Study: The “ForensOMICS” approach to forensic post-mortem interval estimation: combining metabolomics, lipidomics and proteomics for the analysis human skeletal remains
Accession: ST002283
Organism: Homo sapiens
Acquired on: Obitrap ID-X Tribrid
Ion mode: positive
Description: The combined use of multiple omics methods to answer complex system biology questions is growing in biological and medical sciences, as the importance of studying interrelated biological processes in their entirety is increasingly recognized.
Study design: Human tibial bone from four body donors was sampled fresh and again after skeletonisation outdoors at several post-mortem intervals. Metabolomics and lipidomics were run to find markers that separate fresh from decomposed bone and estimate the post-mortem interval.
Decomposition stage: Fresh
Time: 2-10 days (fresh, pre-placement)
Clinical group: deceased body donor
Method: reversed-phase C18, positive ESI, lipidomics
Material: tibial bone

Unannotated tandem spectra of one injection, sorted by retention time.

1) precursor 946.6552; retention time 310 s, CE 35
103.1320; 69 | 260.1781; 85 | 297.6970; 89 | 454.8324; 100

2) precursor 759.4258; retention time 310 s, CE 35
87.0336; 37 | 96.1033; 40 | 141.8752; 68 | 186.1426; 76 |
328.9791; 84 | 357.1794; 82 | 410.7914; 67 | 483.6528; 76 |
486.8734; 78 | 500.3453; 77 | 618.4314; 80 | 637.6625; 100

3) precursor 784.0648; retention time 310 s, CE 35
89.0596; 52 | 103.9107; 38 | 126.9998; 49 | 133.0859; 93 |
141.1476; 56 | 157.9624; 65 | 162.1675; 62 | 172.9872; 71 |
270.7985; 91 | 407.4090; 100 | 723.2343; 84 | 767.7335; 92

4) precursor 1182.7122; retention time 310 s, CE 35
112.8294; 10 | 135.3230; 10 | 147.3262; 10 | 147.3441; 16 |
147.3531; 40 | 147.3632; 27 | 147.3734; 21 | 147.4096; 11 |
173.4532; 23 | 173.4620; 100 | 198.8161; 12 | 236.5105; 13 |
273.0428; 13 | 337.7361; 13

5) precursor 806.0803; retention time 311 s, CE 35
89.0597; 77 | 106.9514; 27 | 119.1515; 31 | 133.0858; 100 |
177.9997; 39 | 212.2537; 56 | 310.8832; 65 | 425.7444; 49 |
472.9907; 60 | 792.6090; 56

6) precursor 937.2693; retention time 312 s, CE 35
103.9350; 54 | 110.9068; 55 | 141.8642; 68 | 227.1774; 87 |
239.0341; 81 | 594.3174; 100 | 605.7757; 99

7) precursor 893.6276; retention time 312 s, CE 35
99.8751; 43 | 102.8702; 51 | 102.9912; 47 | 117.0257; 57 |
119.8748; 59 | 144.8146; 65 | 145.8731; 69 | 174.1655; 71 |
237.9481; 82 | 259.8820; 89 | 314.8765; 86 | 423.7851; 92 |
449.8343; 89 | 451.7251; 100 | 465.7306; 91 | 547.4191; 84 |
641.3304; 86

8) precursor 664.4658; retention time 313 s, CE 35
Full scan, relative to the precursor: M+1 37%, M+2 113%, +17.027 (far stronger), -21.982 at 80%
89.0596; 23 | 121.0648; 13 | 133.0859; 12 | 150.0990; 7 |
227.2010; 15 | 233.1905; 19 | 251.0468; 8 | 257.9305; 7 |
257.9992; 7 | 277.2166; 15 | 437.3466; 7 | 439.2055; 10 |
440.2097; 10 | 496.2706; 15 | 605.2401; 8 | 608.3951; 10 |
647.4388; 22 | 664.4680; 100

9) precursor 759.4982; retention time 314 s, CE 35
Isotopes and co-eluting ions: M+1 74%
86.0966; 4 | 90.8677; 4 | 101.8814; 6 | 125.9795; 6 |
176.0239; 8 | 189.1500; 7 | 198.9683; 32 | 198.9831; 7 |
208.0325; 9 | 242.1632; 7 | 269.2573; 9 | 333.3506; 8 |
416.1891; 27 | 422.7859; 11 | 431.2869; 10 | 441.2538; 11 |
444.2200; 17 | 473.2487; 9 | 501.0673; 9 | 512.4821; 9 |
624.4098; 17 | 759.4977; 100

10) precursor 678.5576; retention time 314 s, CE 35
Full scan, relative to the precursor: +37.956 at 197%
86.0965; 15 | 87.0999; 6 | 89.0599; 5 | 125.0001; 7 |
153.8922; 5 | 184.0736; 100 | 185.0771; 40 | 186.0780; 39 |
233.0195; 5 | 430.9041; 5 | 497.9932; 4 | 523.5000; 5 |
678.5519; 6

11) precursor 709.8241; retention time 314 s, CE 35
89.0603; 100 | 107.8729; 25 | 133.0867; 53 | 177.1136; 35 |
204.7995; 33 | 324.1842; 27 | 440.2097; 36 | 489.4507; 30 |
495.2717; 36 | 496.2735; 69 | 515.0645; 24 | 553.3298; 28 |
608.3962; 45 | 664.4625; 100

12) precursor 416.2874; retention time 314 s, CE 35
69.9517; 76 | 99.9105; 86 | 138.9133; 79 | 140.1390; 93 |
182.0132; 90 | 211.9225; 85 | 285.6879; 98 | 292.3545; 91 |
303.7979; 92 | 371.2301; 100

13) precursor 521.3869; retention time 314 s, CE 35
89.0598; 100 | 102.9203; 51 | 133.0861; 44 | 146.8406; 53 |
276.7764; 44 | 315.2578; 42 | 329.9223; 45 | 329.9473; 46

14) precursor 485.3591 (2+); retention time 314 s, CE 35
97.4855; 4 | 98.4770; 4 | 101.0343; 4 | 102.5496; 5 |
102.6220; 5 | 114.1881; 4 | 117.2161; 6 | 118.0622; 5 |
124.5435; 6 | 129.1730; 5 | 133.0858; 12 | 136.6912; 6 |
173.4581; 59 | 173.4671; 9 | 214.0436; 6 | 259.9503; 7 |
304.7403; 6 | 305.1234; 8 | 315.8443; 7 | 485.3609; 100 |
568.3605; 7 | 619.7521; 10 | 921.0917; 10

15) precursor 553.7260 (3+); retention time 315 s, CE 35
137.9164; 14 | 140.8242; 12 | 158.5206; 14 | 173.4564; 100 |
173.4659; 64 | 177.1122; 31 | 194.5462; 13 | 241.2170; 37 |
327.2018; 61 | 341.1817; 32 | 350.8930; 23 | 377.9979; 18 |
429.1416; 16 | 508.8001; 22 | 509.4067; 50 | 667.0722; 19 |
694.1904; 17 | 930.8184; 18 | 1005.9627; 23 | 1076.0878; 17 |
1445.6829; 22 | 1562.9869; 19

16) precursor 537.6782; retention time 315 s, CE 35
89.0597; 100 | 100.0052; 60 | 100.1313; 61 | 133.0863; 70 |
177.1125; 97 | 186.9625; 58 | 226.7591; 59 | 276.1764; 62 |
394.4038; 61 | 394.7881; 85 | 473.0682; 62

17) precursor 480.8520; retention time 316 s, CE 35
71.0855; 53 | 89.0599; 56 | 90.9767; 80 | 122.0413; 43 |
130.8636; 45 | 133.0861; 100 | 209.9619; 52 | 239.1504; 78 |
288.8889; 47 | 358.1172; 56

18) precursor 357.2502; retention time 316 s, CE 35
62.9386; 24 | 90.9766; 100 | 99.9615; 27 | 101.8827; 26 |
117.1387; 25 | 198.9680; 56 | 220.9350; 59 | 229.2769; 23 |
242.1531; 24 | 275.7777; 29 | 278.8875; 40 | 296.2956; 30 |
308.9324; 25 | 328.8638; 59 | 348.2440; 58 | 357.2505; 59

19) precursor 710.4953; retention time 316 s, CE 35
87.0446; 28 | 89.0603; 100 | 126.9842; 29 | 133.0868; 75 |
133.1405; 28 | 154.0971; 27 | 210.9310; 30 | 216.1384; 27 |
238.2861; 29 | 306.3313; 33 | 415.0704; 29 | 429.4980; 31 |
455.0989; 33 | 512.6018; 29 | 558.5450; 33 | 576.8270; 35 |
643.2713; 30

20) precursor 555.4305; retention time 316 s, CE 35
89.0597; 81 | 133.0857; 100 | 178.1334; 48 | 295.8273; 59 |
382.7568; 52 | 383.3307; 62 | 490.4019; 58 | 521.6722; 50 |
524.8337; 59 | 540.5396; 53

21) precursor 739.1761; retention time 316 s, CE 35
89.0597; 50 | 89.9577; 39 | 94.9020; 51 | 95.9103; 48 |
115.0694; 61 | 122.9311; 65 | 129.1457; 61 | 133.0857; 94 |
579.1694; 100 | 710.0298; 93

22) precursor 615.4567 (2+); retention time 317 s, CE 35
116.8319; 24 | 117.7783; 24 | 120.5385; 23 | 120.6555; 22 |
133.0859; 65 | 147.3381; 25 | 147.3477; 44 | 147.3584; 86 |
147.3681; 46 | 147.3776; 39 | 161.3159; 24 | 169.8407; 28 |
173.4558; 99 | 173.4655; 100 | 177.1131; 24 | 177.7222; 24 |
182.4809; 27 | 184.9149; 26 | 188.9198; 26 | 215.4851; 26 |
263.0738; 26 | 318.3298; 29 | 373.4579; 30 | 379.5524; 30 |
600.4650; 44 | 617.5143; 64 | 817.9139; 32

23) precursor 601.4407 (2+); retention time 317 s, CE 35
116.3323; 9 | 119.8140; 10 | 121.0562; 10 | 123.2774; 11 |
133.0859; 60 | 134.0897; 11 | 138.8848; 13 | 139.9385; 10 |
153.7703; 13 | 168.1069; 12 | 173.4563; 100 | 173.4658; 68 |
177.1120; 27 | 180.3261; 12 | 229.8163; 14 | 238.3038; 17 |
252.0751; 15 | 276.6123; 18 | 328.9676; 15 | 415.2553; 17 |
417.2614; 19 | 635.2540; 16 | 689.4465; 16

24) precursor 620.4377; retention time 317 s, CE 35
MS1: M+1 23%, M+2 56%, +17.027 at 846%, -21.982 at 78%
87.0440; 12 | 89.0597; 29 | 133.0859; 23 | 177.1120; 19 |
182.1702; 9 | 227.2005; 19 | 233.1899; 26 | 262.9615; 10 |
277.2168; 23 | 288.7368; 10 | 325.8514; 9 | 337.9434; 10 |
344.8307; 11 | 368.8515; 9 | 391.3807; 9 | 491.2863; 13 |
536.0146; 9 | 603.4099; 29 | 620.4437; 100

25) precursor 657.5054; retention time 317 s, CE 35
78.0964; 12 | 89.0598; 18 | 133.0860; 15 | 141.8736; 9 |
166.0081; 10 | 184.0735; 11 | 250.9366; 13 | 519.1934; 11 |
657.5078; 100

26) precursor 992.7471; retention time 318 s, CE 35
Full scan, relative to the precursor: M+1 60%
99.9640; 50 | 134.0890; 60 | 155.0690; 69 | 285.1382; 79 |
300.9785; 91 | 340.3130; 84 | 364.1653; 85 | 606.9785; 96 |
746.2388; 86 | 844.5789; 91 | 870.8780; 100 | 909.8962; 96

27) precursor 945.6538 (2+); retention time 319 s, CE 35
152.1828; 16 | 173.4575; 100 | 173.4667; 27 | 190.1015; 22 |
193.7272; 14

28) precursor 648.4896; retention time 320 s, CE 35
244.1910; 47 | 270.9497; 44 | 404.6760; 59 | 560.4005; 100 |
600.9605; 48 | 648.4831; 50

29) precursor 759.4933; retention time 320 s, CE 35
93.8995; 5 | 95.9938; 5 | 97.9272; 6 | 144.1520; 9 |
180.9575; 10 | 186.2074; 10 | 198.9682; 23 | 206.1735; 10 |
416.1913; 17 | 427.1347; 11 | 444.2214; 12 | 759.4971; 100

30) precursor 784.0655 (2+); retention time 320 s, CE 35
133.0858; 16 | 141.7987; 9 | 144.7585; 11 | 145.1963; 11 |
154.8201; 9 | 161.8599; 13 | 173.4551; 62 | 173.4646; 100 |
174.5405; 14 | 179.3419; 11 | 199.2017; 11 | 227.7155; 12 |
229.7809; 13 | 327.5919; 12 | 395.1447; 12 | 488.6193; 12 |
597.7700; 14 | 619.0286; 14 | 925.1566; 15 | 1068.6462; 15

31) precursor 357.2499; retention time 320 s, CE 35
90.9766; 100 | 102.8605; 26 | 105.0382; 28 | 113.8406; 33 |
123.9792; 27 | 161.1423; 28 | 168.1158; 27 | 170.0271; 26 |
195.8459; 24 | 220.9350; 74 | 222.8636; 24 | 249.1701; 28 |
260.8777; 28 | 260.9763; 33 | 278.8875; 85 | 296.2953; 41 |
328.8641; 86 | 348.2456; 36

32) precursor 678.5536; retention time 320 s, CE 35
86.0963; 11 | 94.9368; 9 | 184.0735; 100 | 185.0769; 30 |
186.0782; 31

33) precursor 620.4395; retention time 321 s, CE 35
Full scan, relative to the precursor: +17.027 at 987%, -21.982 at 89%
87.0443; 17 | 89.0597; 57 | 133.0861; 37 | 155.9633; 15 |
172.9678; 16 | 197.1904; 15 | 227.2007; 31 | 233.1900; 16 |
249.7278; 16 | 277.2171; 16 | 321.2415; 19 | 427.0872; 15 |
439.8556; 16 | 603.4101; 43 | 611.5013; 16 | 620.4427; 100

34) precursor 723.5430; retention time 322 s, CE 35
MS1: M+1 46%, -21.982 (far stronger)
86.0971; 20 | 88.9527; 6 | 124.0934; 6 | 134.0216; 5 |
146.9829; 17 | 183.9104; 5 | 257.9013; 6 | 305.2404; 6 |
404.8144; 5 | 485.9635; 5 | 540.4801; 76 | 633.4186; 6 |
664.4742; 100 | 723.5474; 100

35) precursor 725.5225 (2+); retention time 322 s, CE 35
133.0861; 42 | 134.0894; 16 | 148.9039; 14 | 169.3930; 12 |
172.0771; 13 | 173.4552; 71 | 173.4646; 100 | 177.1131; 13 |
182.1739; 14 | 305.6265; 18 | 319.2177; 16 | 682.7894; 17 |
693.7932; 18 | 718.0096; 17 | 1006.9648; 18 | 1397.3668; 20

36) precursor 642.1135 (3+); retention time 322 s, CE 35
173.4614; 100 | 177.1127; 7 | 235.8371; 4 | 240.1626; 4 |
241.2161; 8 | 262.2534; 8 | 313.2747; 8 | 370.2697; 5 |
409.8818; 6 | 415.2540; 8 | 429.2348; 7 | 507.4049; 19 |
512.9034; 5 | 573.4845; 6 | 624.5157; 7 | 624.5728; 7 |
628.5517; 5 | 704.5743; 5 | 918.9667; 5 | 1230.8965; 6 |
1320.3918; 5 | 1476.9255; 6

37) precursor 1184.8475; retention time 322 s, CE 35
133.0852; 56 | 148.9846; 72 | 182.1370; 65 | 190.7710; 82 |
191.1636; 79 | 201.8492; 74 | 438.7808; 100 | 499.8053; 90 |
530.5801; 85 | 563.1078; 86 | 623.7760; 91 | 726.9341; 86

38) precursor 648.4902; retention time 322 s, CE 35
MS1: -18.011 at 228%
88.8704; 40 | 111.1359; 43 | 147.8500; 41 | 512.7745; 45 |
560.4021; 100 | 565.3724; 54 | 588.6406; 49 | 630.4763; 62

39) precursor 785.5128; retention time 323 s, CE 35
86.0962; 4 | 87.0380; 3 | 139.1435; 5 | 141.1873; 5 |
169.2170; 5 | 180.9575; 10 | 194.8666; 6 | 195.0844; 6 |
198.9683; 18 | 236.8155; 5 | 301.2522; 7 | 444.2201; 46 |
505.5428; 6 | 547.6697; 7 | 561.7120; 6 | 680.4315; 9 |
785.5122; 100

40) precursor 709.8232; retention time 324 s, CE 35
87.0446; 30 | 89.0604; 100 | 117.0917; 26 | 133.0869; 78 |
175.8660; 29 | 337.7658; 27 | 439.2070; 35 | 440.2088; 59 |
457.8376; 27 | 495.2713; 34 | 496.2751; 72 | 608.4000; 80 |
664.4638; 75

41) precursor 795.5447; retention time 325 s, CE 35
102.0489; 5 | 107.9783; 7 | 169.9400; 9 | 271.9564; 9 |
273.7583; 10 | 306.1181; 12 | 310.1142; 9 | 323.3806; 10 |
441.0688; 12 | 540.0698; 11 | 586.6864; 11 | 633.7653; 12 |
634.1481; 10 | 645.6226; 12 | 795.5431; 100

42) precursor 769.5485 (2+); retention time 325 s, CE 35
133.0805; 13 | 133.0860; 100 | 153.1173; 7 | 155.0998; 7 |
162.5895; 7 | 170.9674; 7 | 173.4567; 78 | 173.4662; 34 |
175.0971; 8 | 177.1122; 50 | 179.8183; 8 | 194.0341; 8 |
199.1254; 13 | 199.9556; 8 | 221.1388; 24 | 341.3440; 17 |
384.7217; 7 | 385.3694; 20 | 397.2428; 9 | 582.6317; 9 |
586.8814; 8 | 769.5480; 13 | 829.2474; 10 | 960.5937; 10 |
1101.0741; 9 | 1257.8894; 14

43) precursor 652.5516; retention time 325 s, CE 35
81.8950; 44 | 85.1012; 83 | 89.0597; 100 | 123.9664; 44 |
133.0861; 77 | 258.0482; 47 | 278.8465; 50 | 335.2591; 68 |
339.2902; 97 | 397.7464; 46 | 522.5853; 56 | 589.4835; 91 |
599.5039; 77 | 622.1323; 51

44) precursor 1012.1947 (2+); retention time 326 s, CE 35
163.7642; 9 | 163.8146; 9 | 173.4573; 100 | 173.4664; 32 |
204.7612; 8 | 255.3913; 11 | 278.2784; 9 | 354.7457; 10 |
364.0848; 11 | 511.2084; 10 | 609.6030; 10 | 635.0533; 13 |
723.5462; 11 | 822.4534; 13 | 932.1476; 11 | 1012.2002; 13 |
1260.4033; 14 | 1964.4900; 12 | 1971.6185; 13

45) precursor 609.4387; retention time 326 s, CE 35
84.0443; 71 | 89.0598; 92 | 91.8820; 76 | 133.0865; 100 |
152.8359; 82 | 390.0746; 80 | 485.8023; 73

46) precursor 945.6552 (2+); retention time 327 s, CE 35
173.4541; 21 | 173.4633; 100 | 194.4647; 11 | 239.5151; 12 |
265.1382; 11 | 330.4778; 13 | 367.6569; 11 | 413.3961; 10 |
455.3449; 11 | 584.3712; 12 | 619.4179; 11 | 991.8759; 12 |
1000.8604; 12 | 1179.9401; 12

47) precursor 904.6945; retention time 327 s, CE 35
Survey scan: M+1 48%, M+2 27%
115.8857; 53 | 133.0857; 89 | 141.8290; 60 | 149.9665; 63 |
246.0054; 79 | 272.8008; 81 | 344.7399; 95 | 347.6517; 95 |
787.1312; 100

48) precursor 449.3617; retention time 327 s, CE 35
89.0598; 69 | 133.0860; 45 | 305.0605; 35 | 313.8655; 36 |
354.4234; 38 | 435.2968; 40 | 449.3625; 100

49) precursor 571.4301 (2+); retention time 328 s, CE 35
109.8344; 10 | 133.0860; 100 | 134.0894; 11 | 149.2858; 13 |
149.7569; 12 | 151.0410; 12 | 156.5526; 10 | 171.9577; 12 |
173.4563; 72 | 173.4659; 46 | 177.1125; 38 | 189.2496; 12 |
197.1904; 10 | 199.1917; 12 | 204.1544; 12 | 205.8232; 13 |
271.4103; 13 | 274.2266; 13 | 348.9442; 12 | 371.2288; 18 |
372.2327; 20 | 373.2335; 13 | 555.4390; 39 | 563.9117; 14 |
573.3683; 23 | 637.5466; 13 | 645.3895; 14 | 724.0276; 14

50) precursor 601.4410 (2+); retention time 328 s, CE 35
121.4592; 5 | 129.6289; 8 | 133.0861; 34 | 134.0891; 10 |
139.6967; 8 | 146.8150; 6 | 149.4083; 6 | 150.2066; 6 |
150.8230; 7 | 155.0036; 7 | 163.9364; 7 | 173.4612; 100 |
177.1127; 21 | 178.1159; 9 | 227.5090; 8 | 254.1393; 8 |
288.1347; 9 | 296.6728; 10 | 374.0352; 9 | 389.4724; 8 |
402.3553; 8 | 417.2611; 12 | 428.2512; 8 | 484.9049; 8 |
1179.8837; 9 | 1195.2509; 9

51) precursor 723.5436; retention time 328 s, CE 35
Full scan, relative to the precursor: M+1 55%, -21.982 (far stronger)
86.0969; 9 | 104.9189; 6 | 129.0407; 8 | 146.9828; 18 |
176.9537; 7 | 192.7837; 7 | 195.1311; 8 | 233.0769; 8 |
262.2836; 7 | 289.2185; 7 | 317.1883; 8 | 540.4805; 66 |
664.4744; 88 | 723.5485; 100
